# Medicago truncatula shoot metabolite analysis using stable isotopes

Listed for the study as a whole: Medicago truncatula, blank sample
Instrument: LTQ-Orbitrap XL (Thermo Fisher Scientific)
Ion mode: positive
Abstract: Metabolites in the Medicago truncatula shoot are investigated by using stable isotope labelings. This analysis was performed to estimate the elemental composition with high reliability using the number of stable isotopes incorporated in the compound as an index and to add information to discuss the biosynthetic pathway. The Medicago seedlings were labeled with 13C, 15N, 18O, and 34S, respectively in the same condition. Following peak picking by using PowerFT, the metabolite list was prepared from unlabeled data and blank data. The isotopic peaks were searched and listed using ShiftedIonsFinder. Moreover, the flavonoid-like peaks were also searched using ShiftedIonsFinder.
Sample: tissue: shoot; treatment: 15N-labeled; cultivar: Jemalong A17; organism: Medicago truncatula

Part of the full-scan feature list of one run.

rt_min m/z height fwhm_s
19.34 684.345 1.2e5 9
19.37 369.080 7.9e5 11
19.37 392.156 4.3e5 9
19.37 340.161 3.0e5 13
19.37 311.077 1.3e5 11
19.41 406.244 5.9e5 8
19.41 411.200 2.5e5 11
19.41 175.148 2.0e5 11
19.41 371.207 1.7e5 8
19.41 697.273 1.4e5 11
19.41 434.276 1.4e5 11
19.44 519.244 4.7e5 8
19.44 436.343 3.3e5 265
19.44 401.142 3.0e5 8
19.44 424.218 2.9e5 8
19.44 373.184 2.8e5 11
19.44 113.096 2.1e5 8
19.44 402.177 1.8e5 11
19.48 186.957 4.2e5 8
19.48 379.101 3.8e5 11
19.48 158.962 2.9e5 8
19.48 416.286 1.8e5 8
19.48 158.003 1.8e5 159
19.48 398.109 1.5e5 8
19.48 396.260 1.5e5 11
19.48 388.255 1.4e5 8
19.48 198.036 1.4e5 11
19.48 342.213 1.3e5 8
19.48 351.202 1.2e5 11
19.51 425.174 2.1e5 8
19.51 424.178 1.6e5 8
19.51 349.150 1.5e5 8
19.55 423.172 1.4e5 28
19.55 393.176 1.2e5 8
19.58 325.103 6.1e5 10
19.58 525.198 5.5e5 8
19.58 324.106 4.3e5 10
19.58 320.148 4.1e5 10
19.58 527.193 2.9e5 8
19.58 526.196 2.9e5 8
19.58 191.551 2.7e5 10
19.58 319.150 2.4e5 10
19.58 200.556 2.2e5 10
19.58 163.060 2.1e5 12
19.58 352.234 2.0e5 10
19.58 348.179 1.9e5 10
19.58 191.052 1.8e5 8
19.58 524.201 1.5e5 8
19.58 387.074 1.4e5 8
19.58 200.058 1.3e5 8
19.58 141.068 1.3e5 10
19.62 338.145 3.9e5 8
19.62 127.112 3.3e5 10
19.62 329.158 2.7e5 10
19.62 109.101 2.0e5 10
19.62 145.123 1.2e5 10
19.62 343.100 1.2e5 8
19.65 381.176 7.0e5 10
19.65 458.260 5.3e5 8
19.65 411.163 5.2e5 10
19.65 441.234 3.6e5 12
19.65 413.202 3.1e5 8
19.65 281.160 2.7e5 8
19.65 434.239 2.4e5 10
19.65 403.158 2.3e5 10
19.65 363.166 2.3e5 10
19.65 214.068 2.0e5 8
19.65 226.078 1.8e5 8
19.65 389.181 1.8e5 10
19.65 398.203 1.6e5 10
19.69 440.218 5.0e5 10
19.69 395.160 4.7e5 10
19.69 389.142 4.4e5 10
19.69 367.160 4.0e5 10
19.69 249.061 3.1e5 10
19.69 412.218 2.7e5 10
19.69 393.166 2.6e5 8
19.69 438.224 2.3e5 8
19.69 317.124 2.1e5 8
19.69 439.222 2.0e5 10
19.69 394.163 1.9e5 10
19.69 341.113 1.5e5 8
19.69 295.103 1.3e5 12
19.69 337.140 1.2e5 10
19.69 203.057 1.1e5 8
19.72 400.218 7.3e5 8
19.72 228.065 3.6e5 8
19.72 417.176 3.3e5 14
19.72 439.158 2.7e5 8
19.72 309.118 2.6e5 8
19.72 405.174 1.6e5 8
19.72 248.578 1.6e5 8
19.72 462.234 1.4e5 8
19.76 457.169 3.8e5 16
19.76 237.071 2.2e5 12
19.76 538.287 1.3e5 10
19.76 480.245 1.2e5 16
19.76 624.287 1.1e5 8
19.79 231.100 4.9e5 10
19.79 230.103 2.5e5 10
